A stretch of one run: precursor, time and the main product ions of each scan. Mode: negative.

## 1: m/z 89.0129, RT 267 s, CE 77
(276.964 1000)
(624.117 948)
(1224.648 891)
(480.442 878)
(1154.502 871)
(302.957 808)

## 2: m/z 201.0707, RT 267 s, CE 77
(89.024 1000)

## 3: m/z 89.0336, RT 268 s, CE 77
(43.019 1000)
(41.003 172)
(87.009 55)
(71.014 49)

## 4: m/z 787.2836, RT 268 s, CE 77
(504.600 1000)
(280.118 860)
(330.390 833)
(442.182 829)
(211.173 816)
(104.052 756)
(296.774 753)
(163.175 748)
(192.021 737)
(104.005 706)
(103.986 682)

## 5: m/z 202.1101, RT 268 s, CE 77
(153.292 1000)
(194.626 954)
(74.422 857)
(47.226 832)
(69.330 769)

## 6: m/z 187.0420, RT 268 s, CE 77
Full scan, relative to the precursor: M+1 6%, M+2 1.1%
(187.042 1000)
(115.021 535)
(43.000 129)
(71.014 26)

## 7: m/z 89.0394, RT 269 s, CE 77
(43.019 1000)
(41.003 159)
(87.009 50)
(71.014 35)

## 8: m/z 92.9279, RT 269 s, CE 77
(92.928 1000)
(46.440 89)
(90.626 88)
(65.015 86)
(48.673 85)
(75.196 83)
(49.711 77)

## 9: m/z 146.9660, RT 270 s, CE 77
(61.988 1000)
(89.024 42)
(45.993 31)

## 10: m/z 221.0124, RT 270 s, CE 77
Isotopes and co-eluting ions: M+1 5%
(76.970 1000)
(123.902 818)
(148.991 793)
(77.970 727)
(149.991 471)
(149.995 347)
(61.988 346)
(94.981 142)
(95.980 116)
(131.980 89)
(154.976 59)
(150.989 59)
(159.139 57)
(203.154 53)

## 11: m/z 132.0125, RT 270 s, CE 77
(132.013 1000)
(114.025 77)
(42.003 47)
(115.021 45)

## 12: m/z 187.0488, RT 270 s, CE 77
(115.021 1000)
(43.000 350)
(71.014 54)

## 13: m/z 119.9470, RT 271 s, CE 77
(61.988 1000)
(119.947 57)
(45.993 36)
(79.958 26)

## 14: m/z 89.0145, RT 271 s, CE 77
(43.019 1000)
(41.003 152)
(71.014 56)
(87.009 46)

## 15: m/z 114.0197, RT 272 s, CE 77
(71.014 1000)
(41.003 142)
(44.998 108)
(43.019 88)
(87.009 39)
(43.000 24)

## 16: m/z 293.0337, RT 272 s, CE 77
(89.024 1000)
(221.155 367)
(61.988 333)
(236.106 258)
(220.147 193)
(221.013 141)
(232.955 105)
(293.034 68)
(76.970 57)
(151.934 54)
(126.905 48)
(193.945 46)
(192.117 39)
(214.783 29)
(50.904 28)

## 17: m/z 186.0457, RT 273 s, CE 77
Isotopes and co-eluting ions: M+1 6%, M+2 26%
(115.021 1000)
(43.000 296)
(71.014 57)

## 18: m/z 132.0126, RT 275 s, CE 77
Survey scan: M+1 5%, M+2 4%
(132.013 1000)
(114.025 51)
(42.003 32)
(115.021 27)
(43.000 20)
(128.085 16)

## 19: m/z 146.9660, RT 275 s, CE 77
(61.988 1000)
(45.993 32)

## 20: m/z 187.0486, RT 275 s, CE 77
(115.021 1000)
(43.000 229)
(71.014 52)

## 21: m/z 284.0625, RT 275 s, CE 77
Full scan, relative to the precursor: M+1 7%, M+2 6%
(61.988 1000)

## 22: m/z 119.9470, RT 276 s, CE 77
(61.988 1000)
(119.947 64)
(79.958 43)
(45.993 22)

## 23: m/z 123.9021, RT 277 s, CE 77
(123.902 1000)
(61.988 70)
(41.999 34)
(94.030 19)
(54.971 15)

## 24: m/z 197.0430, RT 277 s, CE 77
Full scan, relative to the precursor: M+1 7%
(61.988 1000)
(178.984 148)
(76.970 91)
(126.056 60)
(154.948 44)
(59.014 32)
(147.902 27)

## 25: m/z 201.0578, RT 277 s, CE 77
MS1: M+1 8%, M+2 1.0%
(115.021 1000)
(201.058 382)
(89.024 85)
(59.014 60)

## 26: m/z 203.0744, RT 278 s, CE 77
(117.037 1000)
(115.021 520)
(117.026 510)
(59.014 510)
(73.942 413)

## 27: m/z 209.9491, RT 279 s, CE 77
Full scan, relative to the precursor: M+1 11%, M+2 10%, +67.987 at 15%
(61.988 1000)
(209.949 255)
(152.996 126)
(78.959 113)

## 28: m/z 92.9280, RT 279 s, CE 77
(92.928 1000)
(80.094 120)
(57.950 117)

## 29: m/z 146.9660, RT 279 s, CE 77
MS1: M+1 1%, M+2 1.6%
(61.988 1000)
(45.993 32)

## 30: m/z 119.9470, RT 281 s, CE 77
(61.988 1000)
(119.947 51)
(79.958 47)
(45.994 25)

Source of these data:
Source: Mus musculus
Acquired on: Thermo orbitrap exploris 240
Genotype: control (empty vector)
Treatment: unlabeled BCAA
Material: differentiated brown adipocytes
Sample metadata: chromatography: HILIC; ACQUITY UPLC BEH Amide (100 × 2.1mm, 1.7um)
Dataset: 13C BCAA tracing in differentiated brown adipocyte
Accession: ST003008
